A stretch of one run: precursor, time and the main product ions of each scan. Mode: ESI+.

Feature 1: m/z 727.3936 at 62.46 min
mass_to_charge: 333.4081 | rel: 248
mass_to_charge: 335.4061 | rel: 102
mass_to_charge: 340.1335 | rel: 190
mass_to_charge: 341.0587 | rel: 125
mass_to_charge: 342.0788 | rel: 176
mass_to_charge: 351.3430 | rel: 999
mass_to_charge: 352.4329 | rel: 432
mass_to_charge: 353.3715 | rel: 622
mass_to_charge: 364.4188 | rel: 64
mass_to_charge: 454.3289 | rel: 75
mass_to_charge: 586.6037 | rel: 63
mass_to_charge: 708.0660 | rel: 63
mass_to_charge: 709.7886 | rel: 259
mass_to_charge: 710.4262 | rel: 810

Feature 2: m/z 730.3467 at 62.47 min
mass_to_charge: 184.0551 | rel: 44
mass_to_charge: 339.2947 | rel: 154
mass_to_charge: 340.3553 | rel: 193
mass_to_charge: 364.2015 | rel: 179
mass_to_charge: 365.2891 | rel: 181
mass_to_charge: 367.3187 | rel: 81
mass_to_charge: 368.4401 | rel: 46
mass_to_charge: 392.2888 | rel: 999
mass_to_charge: 393.3036 | rel: 867
mass_to_charge: 463.3661 | rel: 45
mass_to_charge: 633.5765 | rel: 63
mass_to_charge: 671.5408 | rel: 61
mass_to_charge: 712.6446 | rel: 179
mass_to_charge: 713.6395 | rel: 398

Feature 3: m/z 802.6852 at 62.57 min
mass_to_charge: 184.0165 | rel: 999
mass_to_charge: 185.0022 | rel: 120
mass_to_charge: 186.0043 | rel: 12
mass_to_charge: 603.6944 | rel: 14
mass_to_charge: 660.7780 | rel: 15
mass_to_charge: 661.7379 | rel: 122
mass_to_charge: 759.6958 | rel: 96
mass_to_charge: 783.8496 | rel: 34
mass_to_charge: 784.8092 | rel: 129

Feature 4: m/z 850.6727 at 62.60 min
mass_to_charge: 98.9835 | rel: 15
mass_to_charge: 104.1064 | rel: 13
mass_to_charge: 124.9993 | rel: 75
mass_to_charge: 146.9814 | rel: 13
mass_to_charge: 184.0726 | rel: 999
mass_to_charge: 185.0762 | rel: 33
mass_to_charge: 512.3546 | rel: 16
mass_to_charge: 667.6164 | rel: 25
mass_to_charge: 688.6185 | rel: 12
mass_to_charge: 850.6696 | rel: 862

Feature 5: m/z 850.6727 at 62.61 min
mass_to_charge: 183.9774 | rel: 256
mass_to_charge: 651.6066 | rel: 29
mass_to_charge: 667.6724 | rel: 20
mass_to_charge: 709.6735 | rel: 999
mass_to_charge: 749.6929 | rel: 14
mass_to_charge: 790.6938 | rel: 179
mass_to_charge: 791.6782 | rel: 313

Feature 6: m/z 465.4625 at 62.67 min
mass_to_charge: 111.1466 | rel: 14
mass_to_charge: 167.0988 | rel: 12
mass_to_charge: 195.1637 | rel: 13
mass_to_charge: 209.1730 | rel: 13
mass_to_charge: 223.2195 | rel: 13
mass_to_charge: 251.2637 | rel: 13
mass_to_charge: 265.2624 | rel: 12
mass_to_charge: 279.3061 | rel: 12
mass_to_charge: 373.4475 | rel: 44
mass_to_charge: 375.4332 | rel: 30
mass_to_charge: 391.4551 | rel: 153
mass_to_charge: 393.4691 | rel: 29
mass_to_charge: 411.4730 | rel: 999
mass_to_charge: 447.4657 | rel: 13

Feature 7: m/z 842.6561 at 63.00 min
mass_to_charge: 183.9597 | rel: 999
mass_to_charge: 184.7754 | rel: 26
mass_to_charge: 518.3030 | rel: 15
mass_to_charge: 657.6990 | rel: 82
mass_to_charge: 680.7386 | rel: 37
mass_to_charge: 731.4284 | rel: 52
mass_to_charge: 782.7029 | rel: 29
mass_to_charge: 783.6758 | rel: 57
mass_to_charge: 784.7838 | rel: 36
mass_to_charge: 787.3955 | rel: 905
mass_to_charge: 788.4111 | rel: 14
mass_to_charge: 799.6555 | rel: 27
mass_to_charge: 823.8632 | rel: 15
mass_to_charge: 824.7686 | rel: 43

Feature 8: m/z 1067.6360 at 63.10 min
mass_to_charge: 731.2647 | rel: 14
mass_to_charge: 787.3262 | rel: 129
mass_to_charge: 843.3898 | rel: 689
mass_to_charge: 899.4521 | rel: 899
mass_to_charge: 955.5143 | rel: 999
mass_to_charge: 1011.5771 | rel: 206
mass_to_charge: 1067.6348 | rel: 12

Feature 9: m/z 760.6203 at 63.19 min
mass_to_charge: 184.0416 | rel: 260
mass_to_charge: 340.3298 | rel: 44
mass_to_charge: 364.3089 | rel: 103
mass_to_charge: 365.3170 | rel: 123
mass_to_charge: 366.3100 | rel: 54
mass_to_charge: 392.3678 | rel: 105
mass_to_charge: 393.3701 | rel: 138
mass_to_charge: 394.3485 | rel: 73
mass_to_charge: 396.4175 | rel: 48
mass_to_charge: 420.4040 | rel: 130
mass_to_charge: 421.3870 | rel: 212
mass_to_charge: 422.3751 | rel: 125
mass_to_charge: 619.6868 | rel: 999
mass_to_charge: 742.7039 | rel: 120

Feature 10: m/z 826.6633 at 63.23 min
mass_to_charge: 183.9655 | rel: 999
mass_to_charge: 221.9410 | rel: 63
mass_to_charge: 420.3092 | rel: 16
mass_to_charge: 627.5727 | rel: 347
mass_to_charge: 641.6508 | rel: 25
mass_to_charge: 643.7256 | rel: 36
mass_to_charge: 685.6240 | rel: 753
mass_to_charge: 703.5785 | rel: 17
mass_to_charge: 725.5336 | rel: 112
mass_to_charge: 766.6871 | rel: 164
mass_to_charge: 767.6361 | rel: 747
mass_to_charge: 768.5975 | rel: 19
mass_to_charge: 783.7259 | rel: 26
mass_to_charge: 808.7473 | rel: 44

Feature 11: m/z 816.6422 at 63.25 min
mass_to_charge: 183.9957 | rel: 999
mass_to_charge: 184.9764 | rel: 184
mass_to_charge: 186.0569 | rel: 24
mass_to_charge: 377.4139 | rel: 20
mass_to_charge: 631.6912 | rel: 20
mass_to_charge: 632.7670 | rel: 140
mass_to_charge: 676.7820 | rel: 12
mass_to_charge: 719.6259 | rel: 43
mass_to_charge: 757.8563 | rel: 37
mass_to_charge: 758.7162 | rel: 62
mass_to_charge: 759.7305 | rel: 99
mass_to_charge: 799.1302 | rel: 20
mass_to_charge: 799.8138 | rel: 70
mass_to_charge: 800.7038 | rel: 34

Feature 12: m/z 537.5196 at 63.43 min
mass_to_charge: 99.0888 | rel: 126
mass_to_charge: 113.0057 | rel: 123
mass_to_charge: 127.0204 | rel: 168
mass_to_charge: 141.1053 | rel: 228
mass_to_charge: 155.0353 | rel: 250
mass_to_charge: 169.0406 | rel: 214
mass_to_charge: 183.1180 | rel: 92
mass_to_charge: 225.1767 | rel: 458
mass_to_charge: 239.2007 | rel: 173
mass_to_charge: 257.2823 | rel: 84
mass_to_charge: 263.2218 | rel: 340
mass_to_charge: 281.2303 | rel: 999
mass_to_charge: 297.2403 | rel: 432
mass_to_charge: 519.5728 | rel: 160

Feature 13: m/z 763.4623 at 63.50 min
mass_to_charge: 184.0309 | rel: 239
mass_to_charge: 282.0563 | rel: 106
mass_to_charge: 283.0563 | rel: 182
mass_to_charge: 284.0568 | rel: 106
mass_to_charge: 322.0117 | rel: 232
mass_to_charge: 389.4397 | rel: 415
mass_to_charge: 407.4543 | rel: 999
mass_to_charge: 506.1937 | rel: 171
mass_to_charge: 507.1850 | rel: 144
mass_to_charge: 508.1931 | rel: 152
mass_to_charge: 621.7139 | rel: 194
mass_to_charge: 622.7070 | rel: 110
mass_to_charge: 745.8384 | rel: 121
mass_to_charge: 746.5364 | rel: 193

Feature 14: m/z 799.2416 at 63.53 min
mass_to_charge: 183.9813 | rel: 742
mass_to_charge: 184.9923 | rel: 58
mass_to_charge: 615.7181 | rel: 49
mass_to_charge: 616.8047 | rel: 44
mass_to_charge: 657.6750 | rel: 196
mass_to_charge: 658.6910 | rel: 105
mass_to_charge: 711.7450 | rel: 44
mass_to_charge: 738.5738 | rel: 164
mass_to_charge: 739.6143 | rel: 999
mass_to_charge: 740.6447 | rel: 258
mass_to_charge: 755.6763 | rel: 150
mass_to_charge: 756.6548 | rel: 81
mass_to_charge: 780.7451 | rel: 135
mass_to_charge: 781.7098 | rel: 207

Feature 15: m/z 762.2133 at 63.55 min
mass_to_charge: 149.0444 | rel: 138
mass_to_charge: 184.0727 | rel: 999
mass_to_charge: 185.0764 | rel: 115
mass_to_charge: 221.0836 | rel: 118
mass_to_charge: 281.0501 | rel: 185
mass_to_charge: 282.0508 | rel: 130
mass_to_charge: 283.0472 | rel: 236
mass_to_charge: 299.0604 | rel: 88
mass_to_charge: 301.0580 | rel: 110
mass_to_charge: 341.0166 | rel: 85
mass_to_charge: 343.0143 | rel: 177
mass_to_charge: 357.0664 | rel: 128
mass_to_charge: 417.0334 | rel: 143
mass_to_charge: 419.0308 | rel: 89

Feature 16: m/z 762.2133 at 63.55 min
mass_to_charge: 184.0296 | rel: 509
mass_to_charge: 281.0769 | rel: 622
mass_to_charge: 282.0761 | rel: 480
mass_to_charge: 283.0666 | rel: 844
mass_to_charge: 284.0637 | rel: 284
mass_to_charge: 430.1653 | rel: 182
mass_to_charge: 431.1563 | rel: 513
mass_to_charge: 432.1402 | rel: 259
mass_to_charge: 433.1296 | rel: 287
mass_to_charge: 504.2169 | rel: 249
mass_to_charge: 505.1824 | rel: 775
mass_to_charge: 506.1942 | rel: 558
mass_to_charge: 507.1679 | rel: 816
mass_to_charge: 620.7075 | rel: 999

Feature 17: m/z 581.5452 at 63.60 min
mass_to_charge: 122.9969 | rel: 23
mass_to_charge: 137.0878 | rel: 24
mass_to_charge: 239.1776 | rel: 168
mass_to_charge: 240.2231 | rel: 85
mass_to_charge: 249.2171 | rel: 25
mass_to_charge: 257.2179 | rel: 42
mass_to_charge: 267.2146 | rel: 95
mass_to_charge: 268.2530 | rel: 72
mass_to_charge: 313.2701 | rel: 571
mass_to_charge: 339.3087 | rel: 69
mass_to_charge: 525.1767 | rel: 20
mass_to_charge: 545.5852 | rel: 91
mass_to_charge: 562.7849 | rel: 48
mass_to_charge: 563.6089 | rel: 999

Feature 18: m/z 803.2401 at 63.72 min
mass_to_charge: 184.0202 | rel: 999
mass_to_charge: 185.0122 | rel: 61
mass_to_charge: 186.0412 | rel: 14
mass_to_charge: 661.7018 | rel: 560
mass_to_charge: 662.7145 | rel: 85
mass_to_charge: 759.5828 | rel: 20
mass_to_charge: 784.7648 | rel: 20
mass_to_charge: 785.7891 | rel: 15

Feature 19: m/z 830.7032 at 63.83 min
mass_to_charge: 184.0240 | rel: 353
mass_to_charge: 185.0000 | rel: 45
mass_to_charge: 470.4058 | rel: 40
mass_to_charge: 631.7131 | rel: 24
mass_to_charge: 645.7540 | rel: 23
mass_to_charge: 668.7460 | rel: 321
mass_to_charge: 687.7669 | rel: 58
mass_to_charge: 688.7745 | rel: 87
mass_to_charge: 689.7529 | rel: 999
mass_to_charge: 707.7314 | rel: 40
mass_to_charge: 770.8538 | rel: 21
mass_to_charge: 771.6609 | rel: 59
mass_to_charge: 787.6772 | rel: 511
mass_to_charge: 812.8678 | rel: 57

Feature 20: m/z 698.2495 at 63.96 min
mass_to_charge: 147.0651 | rel: 220
mass_to_charge: 149.0444 | rel: 367
mass_to_charge: 167.0549 | rel: 28
mass_to_charge: 207.0316 | rel: 320
mass_to_charge: 209.0110 | rel: 39
mass_to_charge: 221.0837 | rel: 999
mass_to_charge: 225.0421 | rel: 443
mass_to_charge: 239.0941 | rel: 211
mass_to_charge: 281.0500 | rel: 451
mass_to_charge: 295.1021 | rel: 273
mass_to_charge: 299.0604 | rel: 207
mass_to_charge: 341.0170 | rel: 26
mass_to_charge: 355.0684 | rel: 86
mass_to_charge: 369.1208 | rel: 100

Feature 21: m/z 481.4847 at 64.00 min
mass_to_charge: 111.1324 | rel: 75
mass_to_charge: 135.0858 | rel: 59
mass_to_charge: 139.1073 | rel: 58
mass_to_charge: 149.1167 | rel: 61
mass_to_charge: 153.1261 | rel: 60
mass_to_charge: 167.1266 | rel: 54
mass_to_charge: 181.1793 | rel: 55
mass_to_charge: 195.2062 | rel: 65
mass_to_charge: 223.2297 | rel: 53
mass_to_charge: 252.2990 | rel: 58
mass_to_charge: 294.3417 | rel: 58
mass_to_charge: 308.3624 | rel: 54
mass_to_charge: 425.6597 | rel: 999
mass_to_charge: 427.4706 | rel: 881

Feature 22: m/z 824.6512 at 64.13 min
mass_to_charge: 120.9657 | rel: 82
mass_to_charge: 146.9814 | rel: 202
mass_to_charge: 164.0079 | rel: 274
mass_to_charge: 184.0728 | rel: 268
mass_to_charge: 619.6002 | rel: 276
mass_to_charge: 620.6035 | rel: 70
mass_to_charge: 641.5829 | rel: 144
mass_to_charge: 661.6105 | rel: 144
mass_to_charge: 683.5919 | rel: 244
mass_to_charge: 684.5959 | rel: 69
mass_to_charge: 765.5739 | rel: 999
mass_to_charge: 766.5766 | rel: 282
mass_to_charge: 781.5689 | rel: 124
mass_to_charge: 824.6472 | rel: 300

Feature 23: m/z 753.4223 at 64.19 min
mass_to_charge: 263.2441 | rel: 10
mass_to_charge: 265.2232 | rel: 12
mass_to_charge: 277.2335 | rel: 10
mass_to_charge: 339.9942 | rel: 218
mass_to_charge: 361.3800 | rel: 376
mass_to_charge: 379.3685 | rel: 999
mass_to_charge: 392.2948 | rel: 25
mass_to_charge: 393.3085 | rel: 20
mass_to_charge: 396.4681 | rel: 10
mass_to_charge: 709.5818 | rel: 16
mass_to_charge: 734.6689 | rel: 22
mass_to_charge: 735.8060 | rel: 83
mass_to_charge: 736.4536 | rel: 180

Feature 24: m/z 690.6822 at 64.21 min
mass_to_charge: 183.9916 | rel: 117
mass_to_charge: 369.3443 | rel: 55
mass_to_charge: 439.2714 | rel: 91
mass_to_charge: 453.3162 | rel: 91
mass_to_charge: 496.6628 | rel: 198
mass_to_charge: 549.5515 | rel: 45
mass_to_charge: 565.4165 | rel: 996
mass_to_charge: 579.4762 | rel: 480
mass_to_charge: 630.5939 | rel: 72
mass_to_charge: 632.7111 | rel: 238
mass_to_charge: 655.6962 | rel: 73
mass_to_charge: 672.6136 | rel: 390
mass_to_charge: 673.5908 | rel: 175
mass_to_charge: 690.6915 | rel: 999

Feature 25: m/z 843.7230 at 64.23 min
mass_to_charge: 183.9470 | rel: 999
mass_to_charge: 184.8751 | rel: 30
mass_to_charge: 658.6171 | rel: 13
mass_to_charge: 718.7233 | rel: 16
mass_to_charge: 719.7151 | rel: 31
mass_to_charge: 783.7457 | rel: 21
mass_to_charge: 784.6903 | rel: 20
mass_to_charge: 824.9235 | rel: 12
mass_to_charge: 825.7775 | rel: 138

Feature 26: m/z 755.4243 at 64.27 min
mass_to_charge: 279.2860 | rel: 27
mass_to_charge: 340.0147 | rel: 177
mass_to_charge: 341.0837 | rel: 115
mass_to_charge: 342.0883 | rel: 140
mass_to_charge: 361.4059 | rel: 411
mass_to_charge: 379.3718 | rel: 999
mass_to_charge: 380.3877 | rel: 548
mass_to_charge: 381.4087 | rel: 716
mass_to_charge: 453.4984 | rel: 27
mass_to_charge: 696.5997 | rel: 20
mass_to_charge: 712.7806 | rel: 22
mass_to_charge: 735.7654 | rel: 27
mass_to_charge: 736.7054 | rel: 37
mass_to_charge: 738.2822 | rel: 739

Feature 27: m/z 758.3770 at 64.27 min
mass_to_charge: 149.0437 | rel: 30
mass_to_charge: 184.0725 | rel: 999
mass_to_charge: 281.0480 | rel: 40
mass_to_charge: 339.2882 | rel: 269
mass_to_charge: 341.0154 | rel: 51
mass_to_charge: 355.0688 | rel: 28
mass_to_charge: 359.0258 | rel: 25
mass_to_charge: 364.2568 | rel: 25
mass_to_charge: 367.3189 | rel: 242
mass_to_charge: 392.2918 | rel: 35
mass_to_charge: 395.3505 | rel: 159
mass_to_charge: 420.3184 | rel: 31
mass_to_charge: 423.4162 | rel: 25
mass_to_charge: 758.3806 | rel: 429

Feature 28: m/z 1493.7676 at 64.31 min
mass_to_charge: 573.7512 | rel: 168
mass_to_charge: 719.4680 | rel: 203
mass_to_charge: 776.6194 | rel: 246
mass_to_charge: 847.5486 | rel: 209
mass_to_charge: 850.6008 | rel: 216
mass_to_charge: 860.5538 | rel: 188
mass_to_charge: 862.0212 | rel: 169
mass_to_charge: 873.5353 | rel: 345
mass_to_charge: 875.4685 | rel: 229
mass_to_charge: 877.4564 | rel: 281
mass_to_charge: 891.5990 | rel: 999
mass_to_charge: 1299.7676 | rel: 266
mass_to_charge: 1331.9584 | rel: 196
mass_to_charge: 1476.1466 | rel: 557

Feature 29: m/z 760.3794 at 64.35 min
mass_to_charge: 184.0201 | rel: 999
mass_to_charge: 185.0411 | rel: 11
mass_to_charge: 281.1515 | rel: 13
mass_to_charge: 393.4130 | rel: 11
mass_to_charge: 431.2466 | rel: 12
mass_to_charge: 504.3999 | rel: 14
mass_to_charge: 505.1602 | rel: 15
mass_to_charge: 619.8043 | rel: 73
mass_to_charge: 741.8700 | rel: 19

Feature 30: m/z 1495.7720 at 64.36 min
mass_to_charge: 623.5914 | rel: 302
mass_to_charge: 649.4766 | rel: 265
mass_to_charge: 847.5311 | rel: 576
mass_to_charge: 873.4926 | rel: 553
mass_to_charge: 875.5736 | rel: 286
mass_to_charge: 892.5710 | rel: 999
mass_to_charge: 893.5505 | rel: 594
mass_to_charge: 895.7488 | rel: 316
mass_to_charge: 897.6241 | rel: 539
mass_to_charge: 923.5413 | rel: 789
mass_to_charge: 955.6221 | rel: 428
mass_to_charge: 1036.1520 | rel: 294
mass_to_charge: 1410.8658 | rel: 279
mass_to_charge: 1478.1841 | rel: 623

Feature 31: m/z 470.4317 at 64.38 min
mass_to_charge: 270.2456 | rel: 708
mass_to_charge: 338.4037 | rel: 810
mass_to_charge: 452.4122 | rel: 999
mass_to_charge: 453.3672 | rel: 462

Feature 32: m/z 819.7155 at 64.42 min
mass_to_charge: 184.0141 | rel: 999
mass_to_charge: 185.0046 | rel: 282
mass_to_charge: 186.0034 | rel: 93
mass_to_charge: 634.7687 | rel: 23
mass_to_charge: 759.8629 | rel: 26
mass_to_charge: 760.7054 | rel: 26
mass_to_charge: 801.8459 | rel: 124

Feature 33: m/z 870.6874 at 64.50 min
mass_to_charge: 183.9770 | rel: 999
mass_to_charge: 504.3885 | rel: 21
mass_to_charge: 606.4583 | rel: 32
mass_to_charge: 685.7538 | rel: 80
mass_to_charge: 729.6909 | rel: 32
mass_to_charge: 747.5518 | rel: 21
mass_to_charge: 769.5952 | rel: 63
mass_to_charge: 781.8351 | rel: 19
mass_to_charge: 810.5693 | rel: 93
mass_to_charge: 811.7455 | rel: 123
mass_to_charge: 827.6921 | rel: 147
mass_to_charge: 851.9077 | rel: 46
mass_to_charge: 852.9105 | rel: 105
mass_to_charge: 853.9263 | rel: 16

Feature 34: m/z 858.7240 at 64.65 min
mass_to_charge: 183.9937 | rel: 159
mass_to_charge: 474.4033 | rel: 280
mass_to_charge: 659.6610 | rel: 78
mass_to_charge: 673.6743 | rel: 264
mass_to_charge: 717.7076 | rel: 207
mass_to_charge: 735.7655 | rel: 90
mass_to_charge: 771.6670 | rel: 146
mass_to_charge: 798.8157 | rel: 155
mass_to_charge: 799.6755 | rel: 139
mass_to_charge: 800.8113 | rel: 83
mass_to_charge: 815.6667 | rel: 999
mass_to_charge: 816.6597 | rel: 150
mass_to_charge: 840.8531 | rel: 385
mass_to_charge: 841.8290 | rel: 89

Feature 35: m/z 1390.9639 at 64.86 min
mass_to_charge: 689.4349 | rel: 381
mass_to_charge: 727.5930 | rel: 373
mass_to_charge: 728.5667 | rel: 457
mass_to_charge: 817.4955 | rel: 376
mass_to_charge: 824.9894 | rel: 488
mass_to_charge: 853.6455 | rel: 679
mass_to_charge: 871.5321 | rel: 373
mass_to_charge: 897.6069 | rel: 340
mass_to_charge: 938.7490 | rel: 583
mass_to_charge: 1323.9066 | rel: 357
mass_to_charge: 1329.5028 | rel: 349
mass_to_charge: 1331.1362 | rel: 999
mass_to_charge: 1355.2805 | rel: 511
mass_to_charge: 1373.1962 | rel: 830

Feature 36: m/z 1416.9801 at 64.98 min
mass_to_charge: 547.5562 | rel: 193
mass_to_charge: 575.6774 | rel: 254
mass_to_charge: 817.4186 | rel: 187
mass_to_charge: 825.5645 | rel: 387
mass_to_charge: 843.5485 | rel: 999
mass_to_charge: 845.5635 | rel: 212
mass_to_charge: 853.5619 | rel: 595
mass_to_charge: 869.6863 | rel: 316
mass_to_charge: 871.4860 | rel: 880
mass_to_charge: 879.5928 | rel: 242
mass_to_charge: 897.5651 | rel: 376
mass_to_charge: 1360.5463 | rel: 154
mass_to_charge: 1398.5098 | rel: 191
mass_to_charge: 1399.3000 | rel: 142

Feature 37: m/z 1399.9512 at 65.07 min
mass_to_charge: 547.6185 | rel: 234
mass_to_charge: 575.5609 | rel: 244
mass_to_charge: 601.7509 | rel: 206
mass_to_charge: 823.6040 | rel: 297
mass_to_charge: 824.5629 | rel: 214
mass_to_charge: 835.6174 | rel: 224
mass_to_charge: 850.5717 | rel: 158
mass_to_charge: 851.7909 | rel: 256
mass_to_charge: 1097.8605 | rel: 145
mass_to_charge: 1340.3281 | rel: 421
mass_to_charge: 1370.3833 | rel: 138
mass_to_charge: 1381.3544 | rel: 324
mass_to_charge: 1382.4205 | rel: 999
mass_to_charge: 1383.2714 | rel: 157

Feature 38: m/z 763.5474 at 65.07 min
mass_to_charge: 95.0847 | rel: 11
mass_to_charge: 100.1114 | rel: 85
mass_to_charge: 101.1145 | rel: 12
mass_to_charge: 109.0999 | rel: 13
mass_to_charge: 124.9991 | rel: 27
mass_to_charge: 146.9811 | rel: 17
mass_to_charge: 184.0726 | rel: 999
mass_to_charge: 185.0764 | rel: 200
mass_to_charge: 186.0772 | rel: 91
mass_to_charge: 187.0808 | rel: 15
mass_to_charge: 552.3227 | rel: 17
mass_to_charge: 622.6198 | rel: 23
mass_to_charge: 665.4510 | rel: 14
mass_to_charge: 667.2409 | rel: 13

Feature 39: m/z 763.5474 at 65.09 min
mass_to_charge: 184.0091 | rel: 454
mass_to_charge: 185.0100 | rel: 131
mass_to_charge: 407.4667 | rel: 87
mass_to_charge: 450.4434 | rel: 53
mass_to_charge: 451.4763 | rel: 180
mass_to_charge: 578.5880 | rel: 187
mass_to_charge: 621.7305 | rel: 195
mass_to_charge: 622.7214 | rel: 999
mass_to_charge: 639.6162 | rel: 75
mass_to_charge: 664.6140 | rel: 119
mass_to_charge: 665.7211 | rel: 62
mass_to_charge: 703.7303 | rel: 39
mass_to_charge: 744.6705 | rel: 69
mass_to_charge: 745.7021 | rel: 155

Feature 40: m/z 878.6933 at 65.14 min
mass_to_charge: 183.9874 | rel: 999
mass_to_charge: 592.5580 | rel: 34
mass_to_charge: 695.6910 | rel: 24
mass_to_charge: 736.8699 | rel: 17
mass_to_charge: 737.7450 | rel: 385
mass_to_charge: 755.3723 | rel: 23
mass_to_charge: 796.6581 | rel: 22
mass_to_charge: 817.7330 | rel: 35
mass_to_charge: 818.6588 | rel: 385
mass_to_charge: 819.6647 | rel: 341
mass_to_charge: 834.7463 | rel: 19
mass_to_charge: 835.7490 | rel: 14
mass_to_charge: 859.8971 | rel: 13
mass_to_charge: 860.8310 | rel: 35

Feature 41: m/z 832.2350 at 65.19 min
mass_to_charge: 147.0652 | rel: 168
mass_to_charge: 149.0444 | rel: 289
mass_to_charge: 221.0837 | rel: 516
mass_to_charge: 225.0421 | rel: 148
mass_to_charge: 239.0942 | rel: 114
mass_to_charge: 266.9981 | rel: 173
mass_to_charge: 281.0500 | rel: 573
mass_to_charge: 285.0086 | rel: 180
mass_to_charge: 299.0605 | rel: 265
mass_to_charge: 341.0166 | rel: 317
mass_to_charge: 355.0685 | rel: 999
mass_to_charge: 359.0270 | rel: 151
mass_to_charge: 400.9831 | rel: 149
mass_to_charge: 415.0351 | rel: 224

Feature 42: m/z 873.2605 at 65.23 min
mass_to_charge: 184.0851 | rel: 756
mass_to_charge: 185.1034 | rel: 177
mass_to_charge: 548.3852 | rel: 175
mass_to_charge: 588.4657 | rel: 122
mass_to_charge: 599.7142 | rel: 999
mass_to_charge: 687.7914 | rel: 380
mass_to_charge: 688.8725 | rel: 126
mass_to_charge: 771.6666 | rel: 137
mass_to_charge: 813.8210 | rel: 775
mass_to_charge: 814.8543 | rel: 518
mass_to_charge: 830.8646 | rel: 139
mass_to_charge: 837.8776 | rel: 130
mass_to_charge: 854.8625 | rel: 606
mass_to_charge: 856.0388 | rel: 600

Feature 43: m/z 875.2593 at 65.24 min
mass_to_charge: 274.9756 | rel: 31
mass_to_charge: 599.5797 | rel: 37
mass_to_charge: 601.6735 | rel: 276
mass_to_charge: 689.7103 | rel: 193
mass_to_charge: 690.7266 | rel: 180
mass_to_charge: 691.7095 | rel: 39
mass_to_charge: 692.7173 | rel: 32
mass_to_charge: 733.6630 | rel: 103
mass_to_charge: 815.6785 | rel: 999
mass_to_charge: 816.6826 | rel: 507
mass_to_charge: 831.5697 | rel: 115
mass_to_charge: 832.6733 | rel: 42
mass_to_charge: 856.7097 | rel: 62
mass_to_charge: 857.7855 | rel: 86

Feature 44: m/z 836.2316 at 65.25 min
mass_to_charge: 120.9656 | rel: 447
mass_to_charge: 147.0653 | rel: 526
mass_to_charge: 149.0443 | rel: 999
mass_to_charge: 221.0836 | rel: 959
mass_to_charge: 223.0800 | rel: 551
mass_to_charge: 281.0500 | rel: 839
mass_to_charge: 282.0507 | rel: 543
mass_to_charge: 283.0473 | rel: 859
mass_to_charge: 285.0081 | rel: 416
mass_to_charge: 287.0056 | rel: 438
mass_to_charge: 299.0605 | rel: 452
mass_to_charge: 301.0573 | rel: 483
mass_to_charge: 343.0142 | rel: 438
mass_to_charge: 357.0664 | rel: 692

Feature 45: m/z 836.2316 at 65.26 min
mass_to_charge: 281.0621 | rel: 172
mass_to_charge: 283.0691 | rel: 206
mass_to_charge: 355.1140 | rel: 531
mass_to_charge: 356.1236 | rel: 501
mass_to_charge: 357.1136 | rel: 999
mass_to_charge: 358.1125 | rel: 372
mass_to_charge: 359.0933 | rel: 290
mass_to_charge: 431.1387 | rel: 119
mass_to_charge: 476.4650 | rel: 145
mass_to_charge: 505.2642 | rel: 142
mass_to_charge: 507.1807 | rel: 126
mass_to_charge: 777.7625 | rel: 123
mass_to_charge: 792.7108 | rel: 345
mass_to_charge: 793.6985 | rel: 159

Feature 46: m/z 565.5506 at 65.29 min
mass_to_charge: 113.0359 | rel: 142
mass_to_charge: 127.0398 | rel: 169
mass_to_charge: 141.0535 | rel: 178
mass_to_charge: 155.0883 | rel: 180
mass_to_charge: 169.0849 | rel: 234
mass_to_charge: 183.1535 | rel: 282
mass_to_charge: 197.1579 | rel: 193
mass_to_charge: 239.1769 | rel: 187
mass_to_charge: 253.2310 | rel: 430
mass_to_charge: 281.3053 | rel: 115
mass_to_charge: 291.3069 | rel: 410
mass_to_charge: 297.3111 | rel: 454
mass_to_charge: 309.3003 | rel: 999
mass_to_charge: 547.7048 | rel: 120

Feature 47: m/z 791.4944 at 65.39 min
mass_to_charge: 183.9974 | rel: 261
mass_to_charge: 321.9531 | rel: 214
mass_to_charge: 417.4572 | rel: 497
mass_to_charge: 435.4504 | rel: 970
mass_to_charge: 605.7108 | rel: 173
mass_to_charge: 606.6447 | rel: 999
mass_to_charge: 645.6735 | rel: 121
mass_to_charge: 648.7311 | rel: 69
mass_to_charge: 649.7097 | rel: 283
mass_to_charge: 650.7103 | rel: 183
mass_to_charge: 667.7748 | rel: 134
mass_to_charge: 693.7661 | rel: 84
mass_to_charge: 773.9364 | rel: 110
mass_to_charge: 774.5660 | rel: 122

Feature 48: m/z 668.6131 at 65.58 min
mass_to_charge: 95.0846 | rel: 29
mass_to_charge: 97.1011 | rel: 17
mass_to_charge: 109.1001 | rel: 17
mass_to_charge: 254.2807 | rel: 22
mass_to_charge: 266.2832 | rel: 205
mass_to_charge: 283.2616 | rel: 207
mass_to_charge: 284.2937 | rel: 281
mass_to_charge: 311.2935 | rel: 193
mass_to_charge: 366.3726 | rel: 25
mass_to_charge: 384.3826 | rel: 83
mass_to_charge: 552.8608 | rel: 60
mass_to_charge: 632.6300 | rel: 102
mass_to_charge: 650.6415 | rel: 999
mass_to_charge: 668.6193 | rel: 163

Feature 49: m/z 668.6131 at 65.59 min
mass_to_charge: 283.2758 | rel: 31
mass_to_charge: 311.3777 | rel: 62
mass_to_charge: 339.2886 | rel: 37
mass_to_charge: 341.3254 | rel: 36
mass_to_charge: 367.3468 | rel: 24
mass_to_charge: 369.3324 | rel: 54
mass_to_charge: 479.4997 | rel: 13
mass_to_charge: 608.6021 | rel: 17
mass_to_charge: 609.7430 | rel: 12
mass_to_charge: 610.7882 | rel: 46
mass_to_charge: 632.7593 | rel: 18
mass_to_charge: 633.6534 | rel: 89
mass_to_charge: 650.7052 | rel: 999
mass_to_charge: 651.6201 | rel: 100

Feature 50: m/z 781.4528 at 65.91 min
mass_to_charge: 277.3158 | rel: 12
mass_to_charge: 291.2423 | rel: 12
mass_to_charge: 293.3018 | rel: 11
mass_to_charge: 305.3631 | rel: 13
mass_to_charge: 319.2996 | rel: 11
mass_to_charge: 339.9877 | rel: 189
mass_to_charge: 389.3947 | rel: 482
mass_to_charge: 407.4209 | rel: 999
mass_to_charge: 408.1486 | rel: 22
mass_to_charge: 656.7385 | rel: 25
mass_to_charge: 657.7651 | rel: 12
mass_to_charge: 721.5394 | rel: 15
mass_to_charge: 762.9300 | rel: 16
mass_to_charge: 764.2755 | rel: 193

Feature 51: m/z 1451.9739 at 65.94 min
mass_to_charge: 95.0850 | rel: 55
mass_to_charge: 121.1008 | rel: 37
mass_to_charge: 176.9917 | rel: 47
mass_to_charge: 256.9580 | rel: 132
mass_to_charge: 265.2523 | rel: 42
mass_to_charge: 274.9683 | rel: 999
mass_to_charge: 275.9716 | rel: 89
mass_to_charge: 276.9725 | rel: 53
mass_to_charge: 575.5013 | rel: 203
mass_to_charge: 576.5051 | rel: 240
mass_to_charge: 577.5082 | rel: 110
mass_to_charge: 601.5172 | rel: 154
mass_to_charge: 602.5206 | rel: 237
mass_to_charge: 603.5254 | rel: 126

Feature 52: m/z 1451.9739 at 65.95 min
mass_to_charge: 575.6307 | rel: 300
mass_to_charge: 576.6166 | rel: 289
mass_to_charge: 601.6176 | rel: 270
mass_to_charge: 602.6506 | rel: 314
mass_to_charge: 603.6448 | rel: 119
mass_to_charge: 847.5844 | rel: 102
mass_to_charge: 848.7198 | rel: 170
mass_to_charge: 849.6312 | rel: 750
mass_to_charge: 850.5789 | rel: 926
mass_to_charge: 851.5529 | rel: 244
mass_to_charge: 875.6167 | rel: 774
mass_to_charge: 876.5942 | rel: 999
mass_to_charge: 877.5748 | rel: 372
mass_to_charge: 878.5856 | rel: 145

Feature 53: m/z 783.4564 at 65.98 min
mass_to_charge: 339.9684 | rel: 128
mass_to_charge: 341.0432 | rel: 78
mass_to_charge: 341.9996 | rel: 168
mass_to_charge: 389.3753 | rel: 419
mass_to_charge: 391.4780 | rel: 401
mass_to_charge: 407.4093 | rel: 999
mass_to_charge: 408.4454 | rel: 647
mass_to_charge: 409.4662 | rel: 825
mass_to_charge: 599.7440 | rel: 69
mass_to_charge: 600.5749 | rel: 59
mass_to_charge: 723.5132 | rel: 243
mass_to_charge: 724.5640 | rel: 163
mass_to_charge: 765.5709 | rel: 156
mass_to_charge: 766.5318 | rel: 511

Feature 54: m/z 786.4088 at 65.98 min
mass_to_charge: 95.0849 | rel: 15
mass_to_charge: 121.1007 | rel: 13
mass_to_charge: 124.9992 | rel: 21
mass_to_charge: 184.0725 | rel: 999
mass_to_charge: 294.3148 | rel: 12
mass_to_charge: 311.2552 | rel: 12
mass_to_charge: 313.2729 | rel: 25
mass_to_charge: 339.2881 | rel: 143
mass_to_charge: 367.3188 | rel: 43
mass_to_charge: 392.2908 | rel: 42
mass_to_charge: 395.3503 | rel: 250
mass_to_charge: 423.3828 | rel: 28
mass_to_charge: 448.3519 | rel: 22
mass_to_charge: 786.4116 | rel: 232

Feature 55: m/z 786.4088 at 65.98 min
mass_to_charge: 183.9594 | rel: 526
mass_to_charge: 339.3645 | rel: 105
mass_to_charge: 364.3094 | rel: 113
mass_to_charge: 391.6679 | rel: 53
mass_to_charge: 392.3108 | rel: 999
mass_to_charge: 395.2930 | rel: 333
mass_to_charge: 420.3518 | rel: 170
mass_to_charge: 448.3685 | rel: 570
mass_to_charge: 474.4275 | rel: 121
mass_to_charge: 476.3755 | rel: 66
mass_to_charge: 645.7167 | rel: 55
mass_to_charge: 726.6724 | rel: 52
mass_to_charge: 767.8766 | rel: 104
mass_to_charge: 768.6833 | rel: 379

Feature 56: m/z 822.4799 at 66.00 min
mass_to_charge: 183.9686 | rel: 999
mass_to_charge: 423.3917 | rel: 34
mass_to_charge: 462.2263 | rel: 29
mass_to_charge: 521.5359 | rel: 42
mass_to_charge: 549.6224 | rel: 36
mass_to_charge: 551.6083 | rel: 29
mass_to_charge: 639.6189 | rel: 37
mass_to_charge: 681.6723 | rel: 91
mass_to_charge: 724.5926 | rel: 51
mass_to_charge: 763.5844 | rel: 855
mass_to_charge: 779.6284 | rel: 308
mass_to_charge: 803.8350 | rel: 48
mass_to_charge: 804.7841 | rel: 115
mass_to_charge: 805.8085 | rel: 70

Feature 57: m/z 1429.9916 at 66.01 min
mass_to_charge: 575.6208 | rel: 299
mass_to_charge: 576.7063 | rel: 398
mass_to_charge: 601.6223 | rel: 210
mass_to_charge: 602.5716 | rel: 280
mass_to_charge: 851.6174 | rel: 201
mass_to_charge: 852.6208 | rel: 217
mass_to_charge: 853.5958 | rel: 341
mass_to_charge: 857.7848 | rel: 230
mass_to_charge: 905.6497 | rel: 284
mass_to_charge: 906.8219 | rel: 534
mass_to_charge: 1394.4587 | rel: 175
mass_to_charge: 1396.9150 | rel: 237
mass_to_charge: 1411.4661 | rel: 450
mass_to_charge: 1412.2467 | rel: 999

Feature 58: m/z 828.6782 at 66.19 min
mass_to_charge: 183.9607 | rel: 999
mass_to_charge: 564.4818 | rel: 12
mass_to_charge: 588.5753 | rel: 11
mass_to_charge: 629.6572 | rel: 21
mass_to_charge: 687.6732 | rel: 89
mass_to_charge: 768.8888 | rel: 26
mass_to_charge: 769.6599 | rel: 10
mass_to_charge: 810.0899 | rel: 11
mass_to_charge: 810.7667 | rel: 43
mass_to_charge: 811.7346 | rel: 23

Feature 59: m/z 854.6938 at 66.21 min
mass_to_charge: 183.9464 | rel: 999
mass_to_charge: 504.3725 | rel: 26
mass_to_charge: 592.6017 | rel: 18
mass_to_charge: 655.6358 | rel: 27
mass_to_charge: 712.7078 | rel: 60
mass_to_charge: 713.6849 | rel: 117
mass_to_charge: 794.6603 | rel: 102
mass_to_charge: 795.6569 | rel: 121
mass_to_charge: 809.9944 | rel: 18
mass_to_charge: 810.6780 | rel: 118
mass_to_charge: 811.6529 | rel: 162
mass_to_charge: 835.8761 | rel: 25
mass_to_charge: 836.8652 | rel: 61
mass_to_charge: 837.7794 | rel: 19

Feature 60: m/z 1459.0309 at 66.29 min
mass_to_charge: 575.5570 | rel: 122
mass_to_charge: 839.4573 | rel: 155
mass_to_charge: 853.4370 | rel: 545
mass_to_charge: 857.4330 | rel: 268
mass_to_charge: 859.6023 | rel: 137
mass_to_charge: 867.4493 | rel: 514
mass_to_charge: 871.4978 | rel: 999
mass_to_charge: 876.4603 | rel: 101
mass_to_charge: 881.5216 | rel: 141
mass_to_charge: 885.5537 | rel: 750
mass_to_charge: 897.5343 | rel: 222
mass_to_charge: 899.6296 | rel: 216
mass_to_charge: 1336.1484 | rel: 119
mass_to_charge: 1441.2101 | rel: 253

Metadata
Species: Homo sapiens
MS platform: LTQ Orbitrap Velos
Time: 3 hours
Material: Calu-3 2B4 cells
Method: lipidomics, positive mode
Treatment: icMERS-CoV infection
Project: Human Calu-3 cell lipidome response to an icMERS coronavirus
